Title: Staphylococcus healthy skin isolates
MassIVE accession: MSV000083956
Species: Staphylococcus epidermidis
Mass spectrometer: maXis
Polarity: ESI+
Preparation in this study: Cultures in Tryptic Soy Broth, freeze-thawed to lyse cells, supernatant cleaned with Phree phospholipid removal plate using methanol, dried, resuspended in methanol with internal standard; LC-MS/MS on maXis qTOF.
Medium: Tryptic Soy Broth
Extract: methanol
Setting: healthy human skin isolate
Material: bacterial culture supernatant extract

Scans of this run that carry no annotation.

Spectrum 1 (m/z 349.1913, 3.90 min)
[
349.1861 = 100.00;
201.1423 = 26.42;
156.0478 = 20.07;
269.1291 = 18.05;
170.0565 = 16.39;
258.1276 = 15.05;
285.1174 = 13.05;
339.1727 = 13.05;
209.0746 = 12.04;
200.1390 = 11.71;
262.0772 = 11.71;
229.0957 = 10.37;
175.1177 = 8.70
]

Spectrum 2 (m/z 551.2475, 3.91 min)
[
229.1569 = 100.00;
230.1591 = 47.27;
230.1135 = 41.43;
473.2830 = 41.09;
326.2097 = 40.41;
245.0992 = 33.23;
244.1270 = 32.89;
549.2806 = 32.54;
183.1454 = 31.52;
211.0978 = 28.08;
213.1333 = 27.39;
284.1132 = 26.03;
252.1051 = 25.34;
427.2429 = 24.66;
237.1395 = 23.29;
438.1493 = 23.29;
236.1521 = 22.95;
265.1237 = 22.95
]

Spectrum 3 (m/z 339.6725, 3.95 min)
[
325.1388 = 100.00;
116.0728 = 93.16;
258.0616 = 41.92;
240.0571 = 24.50;
212.0605 = 20.46;
241.0579 = 20.20;
326.1437 = 19.95;
183.1492 = 18.95;
259.1105 = 18.95;
237.1068 = 18.69;
258.0411 = 18.69;
231.1227 = 17.93;
258.0091 = 14.90;
95.0265 = 14.14;
257.0550 = 14.14;
268.1649 = 13.89;
269.0698 = 13.13;
118.0770 = 12.62
]

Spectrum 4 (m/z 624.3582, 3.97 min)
[
622.0278 = 100.00;
229.1530 = 53.66;
540.0054 = 11.95;
230.1568 = 9.70;
230.1106 = 9.42;
245.1159 = 6.24;
624.3566 = 5.37;
290.9267 = 4.77;
351.9500 = 4.62;
213.1570 = 4.29;
284.1268 = 4.23;
231.1123 = 4.20;
215.1355 = 4.08;
383.2248 = 4.05;
116.0687 = 3.93;
274.9308 = 3.75;
289.9440 = 3.66;
477.9907 = 3.51
]

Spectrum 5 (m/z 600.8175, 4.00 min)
[
383.2343 = 100.00;
229.1540 = 60.30;
411.2248 = 58.84;
574.2968 = 37.23;
294.1348 = 32.71;
230.1557 = 28.59;
183.1473 = 27.78;
382.1654 = 20.37;
155.0833 = 20.17;
575.2922 = 19.75;
454.7340 = 18.93;
233.1274 = 18.31;
101.0726 = 17.49;
86.0985 = 16.66;
259.1113 = 15.84;
245.1311 = 15.43;
226.1200 = 15.01;
248.1317 = 15.01
]

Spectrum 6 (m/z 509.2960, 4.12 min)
[
281.1524 = 100.00;
229.1551 = 78.08;
394.2269 = 71.92;
116.0720 = 67.48;
217.1388 = 29.79;
255.1048 = 28.42;
395.2305 = 26.71;
273.1296 = 25.68;
291.2121 = 25.68;
263.0918 = 23.29;
258.1126 = 21.92;
265.1086 = 21.92;
398.1852 = 21.92;
490.2586 = 20.20;
227.1362 = 19.86;
501.7407 = 19.86;
465.3338 = 19.52;
230.1570 = 19.18
]

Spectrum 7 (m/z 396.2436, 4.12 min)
[
229.1527 = 100.00;
212.1199 = 52.83;
102.0534 = 26.88;
353.1888 = 22.09;
353.1515 = 18.68;
353.2091 = 17.09;
120.0815 = 15.26;
325.1429 = 14.81;
230.1597 = 14.58;
231.1437 = 14.58;
240.1223 = 14.58;
185.0535 = 14.36;
281.1801 = 13.67;
186.1295 = 13.44;
280.0749 = 13.44;
241.1176 = 13.21;
230.0705 = 12.99;
116.0675 = 12.76
]

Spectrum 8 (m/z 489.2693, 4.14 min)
[
229.1538 = 100.00;
342.1639 = 48.34;
209.0936 = 19.51;
215.1437 = 16.85;
178.1341 = 16.19;
244.0895 = 15.75;
244.1580 = 15.30;
130.0393 = 14.64;
183.1507 = 14.64;
227.1036 = 13.09;
177.1138 = 12.87;
220.0693 = 12.87;
239.0537 = 12.87;
298.1460 = 12.87;
180.1032 = 12.63;
212.1668 = 12.63;
203.1022 = 12.41;
338.1981 = 11.98
]

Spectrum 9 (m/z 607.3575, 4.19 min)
[
229.1566 = 100.00;
252.1521 = 87.99;
230.1150 = 83.01;
244.1263 = 65.58;
336.1914 = 56.84;
405.2097 = 45.24;
364.1880 = 43.99;
120.0800 = 36.11;
246.1413 = 31.54;
308.1889 = 30.71;
525.7241 = 30.71;
252.0695 = 29.05;
251.1086 = 28.64;
326.1994 = 28.64;
521.2960 = 28.64;
201.0974 = 27.39;
237.1683 = 27.39;
344.1843 = 27.39
]

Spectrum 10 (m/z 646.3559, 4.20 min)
[
360.1955 = 100.00;
646.3621 = 88.62;
263.1383 = 69.58;
361.1926 = 37.77;
229.1569 = 27.56;
259.1808 = 26.39;
230.1164 = 22.16;
160.1075 = 21.78;
230.1522 = 21.58;
644.2903 = 18.69;
215.1415 = 18.30;
116.0699 = 18.12;
264.1443 = 18.12;
384.2365 = 17.53;
287.1961 = 17.15;
644.0126 = 16.96;
498.2334 = 15.61;
532.2681 = 14.83
]

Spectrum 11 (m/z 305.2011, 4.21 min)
[
305.1977 = 100.00;
106.0754 = 7.56;
259.1465 = 7.56;
289.1104 = 5.93;
227.1068 = 5.04;
137.0513 = 2.67;
164.1031 = 1.93;
105.0950 = 1.78
]

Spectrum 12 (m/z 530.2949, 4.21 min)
[
229.1541 = 100.00;
530.2993 = 72.66;
116.0739 = 50.88;
302.1520 = 21.34;
236.1067 = 15.11;
147.0783 = 14.66;
173.1179 = 14.66;
271.1748 = 14.66;
314.1523 = 14.44;
157.0860 = 14.22;
417.1741 = 14.22;
193.0966 = 13.33;
477.2570 = 13.11;
277.1681 = 12.89;
278.0797 = 12.45;
325.0918 = 12.45;
284.1440 = 12.00;
500.2282 = 11.78
]

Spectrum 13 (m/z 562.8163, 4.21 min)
[
344.1767 = 100.00;
116.0726 = 58.84;
199.1491 = 41.97;
215.1275 = 33.33;
234.1266 = 30.98;
130.0426 = 30.59;
229.1158 = 28.64;
245.1380 = 28.64;
284.1358 = 28.64;
165.1591 = 27.83;
227.1125 = 27.05;
151.0436 = 26.66;
360.1868 = 26.66;
212.1369 = 26.27;
217.1102 = 26.27;
230.1213 = 26.27;
237.0694 = 26.27;
345.1716 = 26.27
]

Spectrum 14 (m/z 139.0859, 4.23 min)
[
139.0883 = 100.00;
121.0635 = 25.66;
121.0779 = 18.12;
120.0423 = 16.47;
109.0774 = 14.59;
81.0189 = 12.47;
121.0297 = 9.88;
78.9105 = 4.47
]

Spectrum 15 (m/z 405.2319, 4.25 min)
[
244.1261 = 100.00;
130.0672 = 40.84;
245.1315 = 21.78;
342.2156 = 20.14;
243.1541 = 18.15;
183.1358 = 15.78;
211.1767 = 14.70;
296.2206 = 13.79;
132.0379 = 12.89;
277.1123 = 12.52;
341.1505 = 11.61;
267.1314 = 10.89;
193.1497 = 10.71;
370.1602 = 10.35;
169.1366 = 10.16;
292.2002 = 10.16;
214.0542 = 9.80;
215.1479 = 9.62
]

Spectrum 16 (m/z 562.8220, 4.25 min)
[
230.1135 = 100.00;
193.0991 = 43.38;
199.1437 = 36.60;
221.0907 = 33.20;
344.1843 = 30.86;
226.1186 = 25.66;
199.1081 = 22.49;
339.1974 = 21.42;
229.1536 = 20.15;
446.1985 = 16.97;
213.0895 = 14.84;
455.2341 = 13.78;
344.1519 = 13.68;
469.2454 = 13.05;
245.1149 = 12.72;
118.0889 = 11.35;
171.1476 = 11.35;
203.1062 = 8.80
]

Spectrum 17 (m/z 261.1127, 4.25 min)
[
261.1115 = 100.00;
120.0826 = 32.37;
107.0268 = 27.05;
156.0879 = 26.56;
219.0800 = 24.63;
221.0323 = 23.67;
148.0603 = 21.74;
259.1809 = 19.81;
245.0942 = 5.31
]

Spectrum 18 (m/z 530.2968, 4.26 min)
[
229.1520 = 100.00;
530.2928 = 95.95;
116.0711 = 59.38;
230.1204 = 35.30;
243.0905 = 25.93;
431.2284 = 21.88;
244.1342 = 21.56;
420.1556 = 20.31;
182.1693 = 20.00;
283.1035 = 20.00;
255.1160 = 19.69;
120.0546 = 19.07;
172.0472 = 18.75;
179.1155 = 18.75;
155.0834 = 18.43;
175.0953 = 18.43;
230.1521 = 18.43;
154.0867 = 18.13
]

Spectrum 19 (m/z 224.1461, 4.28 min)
[
141.9334 = 100.00;
201.1270 = 62.12;
209.0709 = 50.00;
155.0631 = 45.47
]

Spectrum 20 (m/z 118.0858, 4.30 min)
[
118.0876 = 100.00;
118.0658 = 18.93;
117.6172 = 10.65;
116.8301 = 9.47;
117.2793 = 8.87;
118.1517 = 4.73;
118.2497 = 4.44
]

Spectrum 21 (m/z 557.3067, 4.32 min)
[
245.1109 = 100.00;
360.1912 = 39.94;
229.1553 = 20.10;
263.1412 = 17.58;
229.1317 = 11.88;
246.1137 = 10.62;
314.1896 = 10.36;
373.1662 = 10.36;
215.1370 = 10.24;
342.1876 = 10.24;
361.2008 = 10.24;
326.2098 = 10.11;
246.1378 = 9.23;
342.1537 = 9.10;
259.1868 = 8.85;
390.2034 = 8.47;
234.1370 = 8.34;
165.0797 = 8.22
]

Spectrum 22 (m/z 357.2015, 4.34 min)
[
247.1196 = 100.00;
229.1591 = 36.28;
275.1108 = 28.03;
167.0560 = 27.73;
229.1403 = 23.30;
199.0842 = 21.83;
191.0497 = 21.24;
355.2027 = 20.95;
318.0258 = 20.65;
198.0913 = 19.76;
179.0567 = 19.47;
284.1186 = 19.18;
86.0966 = 17.99;
133.0647 = 15.04;
226.0930 = 13.27;
261.1389 = 13.27;
183.1542 = 12.98;
248.1171 = 12.39
]

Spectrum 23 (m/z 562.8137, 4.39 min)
[
344.1804 = 100.00;
200.1032 = 44.73;
227.1070 = 40.36;
200.1433 = 38.18;
199.1068 = 34.91;
245.1181 = 34.91;
342.1860 = 33.81;
183.1236 = 31.64;
515.2701 = 31.27;
242.1452 = 30.91;
235.1473 = 27.64;
358.2124 = 26.17;
408.2298 = 26.17;
201.1259 = 25.10;
171.1452 = 23.63;
217.1483 = 23.63;
119.0887 = 22.55;
302.0950 = 21.81
]

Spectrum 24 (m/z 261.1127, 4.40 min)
[
261.1163 = 100.00;
219.1065 = 21.09;
155.0306 = 13.62;
243.1717 = 12.96;
147.0416 = 12.52;
216.1936 = 9.01;
247.0891 = 7.91;
136.0768 = 7.03
]

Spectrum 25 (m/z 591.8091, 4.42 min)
[
245.1130 = 100.00;
229.1568 = 17.03;
246.1218 = 16.49;
229.1286 = 15.15;
181.1011 = 13.54;
116.0731 = 13.40;
356.2095 = 12.34;
338.1795 = 10.05;
590.2683 = 10.05;
217.1343 = 9.78;
263.1391 = 9.78;
239.0800 = 9.11;
590.3082 = 8.85;
583.3129 = 8.45;
102.0467 = 8.31;
525.2344 = 8.31;
583.2907 = 8.31;
215.1191 = 8.04
]

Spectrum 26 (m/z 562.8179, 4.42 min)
[
344.1839 = 100.00;
229.1532 = 70.26;
227.1047 = 43.36;
455.2699 = 34.06;
199.1162 = 32.98;
230.1560 = 30.47;
511.3029 = 29.39;
362.2060 = 28.66;
428.2788 = 27.59;
245.1234 = 24.38;
169.1344 = 24.01;
491.0032 = 24.01;
238.1782 = 23.30;
311.1433 = 23.30;
376.1829 = 22.94;
507.2478 = 22.94;
427.2641 = 21.51;
200.1435 = 21.14
]

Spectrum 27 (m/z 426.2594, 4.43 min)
[
215.1409 = 100.00;
309.1780 = 69.24;
426.2641 = 32.69;
215.1134 = 31.15;
184.1351 = 29.61;
246.1348 = 29.61;
424.2113 = 23.84;
355.0716 = 23.07;
170.0635 = 22.69;
215.0857 = 22.30;
310.1741 = 21.53;
260.0705 = 21.15;
231.1132 = 19.62;
233.0701 = 19.62;
251.0997 = 16.92;
216.1353 = 16.54;
115.0845 = 16.15;
387.1827 = 15.77
]

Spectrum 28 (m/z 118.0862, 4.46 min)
[
118.0860 = 100.00;
118.0548 = 29.59;
118.1219 = 12.19
]

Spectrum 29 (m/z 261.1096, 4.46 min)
[
261.1121 = 100.00;
136.0785 = 15.70;
221.1080 = 14.77;
157.1362 = 13.84;
237.1063 = 11.69;
225.0491 = 9.54;
219.1077 = 6.77
]

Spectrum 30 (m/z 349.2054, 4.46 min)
[
259.1164 = 100.00;
229.1557 = 88.72;
231.1228 = 66.55;
230.1546 = 50.68;
227.1227 = 39.43;
203.1284 = 31.69;
117.0785 = 24.65;
162.9662 = 22.89;
181.0721 = 21.83;
230.1194 = 21.13;
343.1569 = 19.71;
194.1136 = 19.36;
251.0677 = 18.66;
161.0731 = 18.31;
302.1511 = 17.96;
215.1303 = 17.25;
233.1249 = 17.25;
171.0980 = 16.91
]

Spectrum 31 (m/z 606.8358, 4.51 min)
[
344.1782 = 100.00;
259.1841 = 28.42;
230.1138 = 22.73;
101.0715 = 22.12;
583.3266 = 20.58;
287.1787 = 18.74;
227.0991 = 18.59;
326.1660 = 16.13;
342.1797 = 12.29;
345.1998 = 12.13;
163.1683 = 11.98;
116.0731 = 11.83;
285.1586 = 10.75;
548.7964 = 10.60;
417.1812 = 10.44;
345.1779 = 9.99;
239.0680 = 9.52;
338.1333 = 9.52
]

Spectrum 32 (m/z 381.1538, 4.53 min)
[
381.1558 = 100.00;
105.0355 = 13.76;
231.1267 = 7.19;
273.1322 = 6.38;
229.1562 = 5.62;
244.1610 = 5.03;
232.1205 = 3.73;
296.1628 = 3.69;
235.1294 = 3.64;
229.1304 = 3.46;
171.1114 = 3.23;
293.0400 = 3.15;
280.1446 = 2.92;
123.0442 = 2.88;
364.1566 = 2.88;
175.0588 = 2.79;
326.1678 = 2.79;
168.0837 = 2.74
]

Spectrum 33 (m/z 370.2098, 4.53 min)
[
273.1345 = 100.00;
229.1576 = 90.43;
301.1283 = 86.52;
229.1263 = 25.78;
274.1359 = 23.95;
178.0624 = 22.01;
188.0482 = 16.08;
230.1552 = 14.37;
132.0996 = 9.69;
160.0518 = 8.33;
206.0483 = 8.21;
176.9691 = 7.87;
237.1023 = 7.30;
259.0696 = 7.30;
213.1580 = 7.07;
302.1272 = 6.96;
183.0904 = 6.50;
279.1612 = 6.50
]

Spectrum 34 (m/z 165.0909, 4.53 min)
[
165.0905 = 100.00;
123.0448 = 13.20;
79.0524 = 7.03;
120.0809 = 5.16;
105.0331 = 3.68;
135.0386 = 3.01;
148.0861 = 2.68
]

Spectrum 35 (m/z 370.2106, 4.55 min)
[
229.1532 = 100.00;
273.1352 = 60.55;
301.1269 = 45.31;
206.0564 = 16.15;
230.1572 = 14.79;
183.1486 = 13.93;
188.0480 = 11.77;
274.1308 = 11.71;
178.0603 = 8.45;
132.0994 = 8.20;
302.1315 = 8.14;
211.1423 = 5.98;
301.0642 = 5.49;
212.1513 = 5.06;
229.1061 = 4.81;
180.0681 = 4.75;
147.0685 = 4.62;
105.0649 = 4.50
]

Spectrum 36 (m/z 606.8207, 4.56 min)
[
230.1136 = 100.00;
337.2225 = 44.58;
183.1509 = 32.86;
365.2198 = 23.58;
252.1309 = 17.37;
231.1175 = 14.61;
229.1522 = 12.45;
234.1163 = 12.30;
266.1060 = 11.15;
582.3217 = 11.00;
459.1144 = 10.71;
136.0737 = 10.57;
477.2454 = 10.57;
199.1114 = 10.13;
209.1758 = 9.55;
344.1794 = 9.55;
443.2066 = 9.55;
214.0927 = 9.41
]

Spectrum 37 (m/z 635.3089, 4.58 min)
[
357.1821 = 100.00;
230.1177 = 73.93;
520.2446 = 73.54;
521.2448 = 37.74;
357.1537 = 35.40;
229.1588 = 33.47;
245.1073 = 28.03;
262.1349 = 28.03;
195.1089 = 26.46;
252.1555 = 26.07;
116.0619 = 24.12;
255.1193 = 23.35;
391.2184 = 23.35;
201.1328 = 22.96;
261.1266 = 22.96;
199.0912 = 22.57;
461.2854 = 22.18;
204.0485 = 21.01
]

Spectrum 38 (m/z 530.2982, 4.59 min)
[
229.1583 = 100.00;
530.2979 = 55.76;
302.1486 = 43.85;
244.1221 = 37.30;
513.3110 = 34.23;
144.0678 = 28.86;
308.1118 = 26.54;
247.0643 = 26.15;
132.1044 = 25.00;
229.1084 = 24.61;
169.0470 = 23.07;
147.0663 = 21.92;
226.1183 = 21.15;
116.0763 = 20.39;
262.1897 = 20.00;
280.1205 = 20.00;
368.2175 = 19.23;
220.0897 = 18.85
]

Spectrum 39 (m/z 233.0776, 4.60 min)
[
233.0763 = 100.00;
211.0052 = 17.65;
215.1117 = 16.26;
217.0863 = 15.92;
124.9923 = 12.81;
175.0340 = 11.77
]

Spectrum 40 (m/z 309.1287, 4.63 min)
[
309.1315 = 100.00;
86.0904 = 27.91;
229.0772 = 22.50;
211.1102 = 22.08;
257.0669 = 20.84;
240.1848 = 20.00;
307.1927 = 18.75;
265.0922 = 14.59;
143.9934 = 13.75;
235.1879 = 13.75;
165.1014 = 7.50;
272.9907 = 7.50;
102.0512 = 5.00
]

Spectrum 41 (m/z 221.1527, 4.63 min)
[
221.1530 = 100.00;
198.9436 = 24.58;
160.9896 = 19.26
]

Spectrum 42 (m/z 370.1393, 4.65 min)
[
324.1360 = 100.00;
306.1175 = 82.33;
167.0569 = 76.74;
352.1329 = 46.98;
256.0711 = 42.79;
254.1114 = 38.62;
150.0456 = 37.67;
210.1161 = 33.50;
205.0437 = 33.03;
213.0611 = 33.03;
349.0115 = 31.63;
355.2876 = 29.78;
195.0599 = 22.33;
185.0748 = 21.87;
353.1197 = 20.47;
303.1378 = 20.01;
325.1413 = 18.61;
288.1331 = 15.81
]

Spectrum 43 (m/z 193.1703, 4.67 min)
[
193.1725 = 100.00;
106.0741 = 22.25;
129.0182 = 11.27;
187.9856 = 10.99;
105.0648 = 9.86;
169.9618 = 9.01;
116.0020 = 7.04;
105.9809 = 3.94
]

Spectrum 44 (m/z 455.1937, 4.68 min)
[
280.1414 = 100.00;
455.1948 = 94.14;
308.1388 = 68.60;
453.1815 = 38.04;
245.0561 = 31.76;
281.1406 = 28.25;
295.2057 = 25.49;
280.1018 = 25.10;
381.1714 = 23.13;
185.0700 = 21.96;
426.8850 = 21.96;
323.0959 = 21.18;
199.1032 = 20.79;
246.0704 = 20.79;
393.1627 = 20.79;
204.0815 = 20.40;
312.1033 = 20.40;
309.1454 = 19.60
]

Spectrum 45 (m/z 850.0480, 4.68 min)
[
808.0029 = 100.00;
563.9712 = 42.48;
375.1518 = 37.33;
458.9400 = 32.62;
244.1304 = 32.18;
246.8811 = 26.17;
224.1463 = 25.32;
230.1160 = 24.04;
627.3549 = 22.74;
294.1804 = 22.31;
324.2193 = 22.31;
495.0898 = 22.31;
240.9933 = 21.89;
274.0726 = 21.46;
344.1343 = 21.46;
832.3853 = 21.46;
543.9665 = 21.03;
770.3738 = 20.61
]

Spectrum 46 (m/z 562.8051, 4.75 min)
[
344.1820 = 100.00;
295.1672 = 60.89;
199.1075 = 42.48;
342.1789 = 36.45;
199.1463 = 32.45;
229.1490 = 25.07;
455.2795 = 23.74;
555.3242 = 23.41;
208.1034 = 22.74;
343.1875 = 22.41;
218.1382 = 20.74;
556.3520 = 20.07;
198.0956 = 19.40;
239.0399 = 19.40;
498.2529 = 19.40;
294.0992 = 19.07;
326.2052 = 19.07;
230.1298 = 17.40
]

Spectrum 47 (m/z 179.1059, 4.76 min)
[
179.1064 = 100.00;
120.0839 = 17.14;
166.0729 = 17.14
]

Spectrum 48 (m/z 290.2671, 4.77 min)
[
290.2676 = 100.00;
242.2439 = 12.70;
186.0897 = 12.30;
243.0535 = 11.90;
254.1737 = 11.31;
97.0468 = 10.71;
110.0686 = 9.72;
166.0931 = 9.52;
224.1448 = 9.52;
178.0832 = 9.33;
164.0193 = 8.33;
188.1051 = 8.33;
116.0702 = 8.14;
233.0614 = 7.54;
233.1543 = 7.54;
263.8473 = 2.58
]

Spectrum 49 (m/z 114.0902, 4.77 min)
[
114.0935 = 100.00;
90.9461 = 14.20
]

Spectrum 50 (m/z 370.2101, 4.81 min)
[
229.1532 = 100.00;
273.1324 = 26.46;
301.1268 = 23.23;
230.1582 = 15.78;
183.1468 = 11.65;
211.1392 = 9.19;
132.1001 = 7.91;
302.1369 = 6.48;
274.1311 = 5.54;
86.0951 = 4.39;
188.0425 = 4.14;
231.1274 = 3.49;
124.0864 = 3.18;
231.1644 = 3.11;
205.0732 = 3.08;
184.1541 = 3.02;
229.1018 = 2.90;
277.2170 = 2.43
]

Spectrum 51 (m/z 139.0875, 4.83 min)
[
120.0448 = 100.00
]

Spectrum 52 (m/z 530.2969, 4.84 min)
[
229.1546 = 100.00;
530.2963 = 53.08;
148.0623 = 23.46;
213.1211 = 23.46;
116.0715 = 22.00;
317.1460 = 19.95;
215.1529 = 19.36;
230.1615 = 19.07;
348.2113 = 15.83;
337.2196 = 15.54;
335.1424 = 14.66;
193.0216 = 14.07;
330.9911 = 13.78;
350.1484 = 13.78;
263.1296 = 12.61;
200.1468 = 12.32;
216.0902 = 12.32;
239.1246 = 12.32
]

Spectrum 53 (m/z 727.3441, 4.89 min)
[
326.2070 = 100.00;
727.3508 = 82.23;
374.1629 = 80.57;
183.1491 = 62.99;
211.1441 = 60.25;
402.1504 = 42.70;
612.2947 = 35.72;
374.1234 = 32.57;
375.1713 = 31.93;
229.1516 = 23.68;
375.1491 = 22.83;
185.0845 = 17.76;
261.0857 = 16.70;
499.2089 = 16.49;
307.0753 = 15.86;
328.2084 = 14.79;
613.2939 = 14.16;
130.0592 = 13.32
]

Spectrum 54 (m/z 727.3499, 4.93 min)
[
326.2075 = 100.00;
374.1487 = 64.06;
211.1438 = 45.83;
402.1537 = 37.30;
261.0826 = 34.08;
612.3008 = 28.78;
307.0760 = 19.76;
116.0743 = 16.02;
630.8653 = 15.50;
120.0691 = 15.33;
262.0847 = 15.33;
375.1636 = 14.99;
263.0847 = 14.65;
279.0875 = 14.65;
383.1436 = 12.27;
171.1455 = 11.93;
289.0724 = 11.93;
290.1697 = 11.41
]

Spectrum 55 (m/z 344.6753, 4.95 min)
[
335.1500 = 100.00;
116.0705 = 47.12;
268.0732 = 43.21;
336.1621 = 25.46;
215.1435 = 17.10;
183.1487 = 13.32;
250.0609 = 13.05;
267.0909 = 12.93;
86.0930 = 12.66;
335.0790 = 12.14;
105.0365 = 9.66;
268.0121 = 9.40;
229.1571 = 8.48;
269.0859 = 8.23;
211.1370 = 7.83;
266.1848 = 7.83;
178.1283 = 7.70;
251.0553 = 7.57
]

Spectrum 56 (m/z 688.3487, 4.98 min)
[
326.2090 = 100.00;
183.1499 = 64.89;
211.1482 = 58.74;
335.1455 = 47.83;
268.0763 = 39.36;
363.1324 = 32.01;
573.2763 = 29.44;
688.3571 = 27.32;
327.2135 = 26.64;
229.1581 = 25.20;
336.1567 = 25.20;
460.1950 = 23.52;
574.2851 = 20.40;
269.0789 = 16.50;
364.1442 = 13.49;
250.0544 = 12.49;
326.1480 = 11.71;
116.0699 = 10.93
]

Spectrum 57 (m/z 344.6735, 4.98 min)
[
335.1479 = 100.00;
116.0699 = 89.50;
268.0700 = 41.31;
267.0861 = 30.49;
105.0146 = 26.88;
231.1657 = 25.59;
251.1546 = 25.59;
86.0365 = 21.64;
243.1328 = 20.32;
302.0162 = 19.02;
268.0435 = 17.38;
264.1022 = 16.72;
259.1517 = 16.39;
301.0569 = 14.76;
336.1580 = 14.43;
217.0623 = 14.10;
269.1536 = 14.10;
184.1509 = 12.79
]

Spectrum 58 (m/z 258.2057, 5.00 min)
[
132.1047 = 100.00;
258.2020 = 56.88;
212.2005 = 33.45;
95.0855 = 23.43;
97.0666 = 21.94;
176.9370 = 21.56;
86.0942 = 21.19;
173.1543 = 18.96;
216.0073 = 18.59;
211.0268 = 18.21;
223.1270 = 16.36;
197.1272 = 15.99;
177.1618 = 11.90
]

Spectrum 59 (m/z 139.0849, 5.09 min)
[
139.0841 = 100.00;
120.0556 = 15.87;
91.0490 = 13.37;
121.0745 = 8.77;
75.9388 = 3.76
]

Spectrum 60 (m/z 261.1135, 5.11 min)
[
261.1103 = 100.00;
175.0751 = 14.76;
175.1147 = 13.39;
113.0760 = 10.83;
189.0916 = 9.45;
243.1354 = 8.07;
243.2184 = 7.87;
239.0146 = 6.89;
219.1077 = 6.70;
219.1376 = 2.17
]
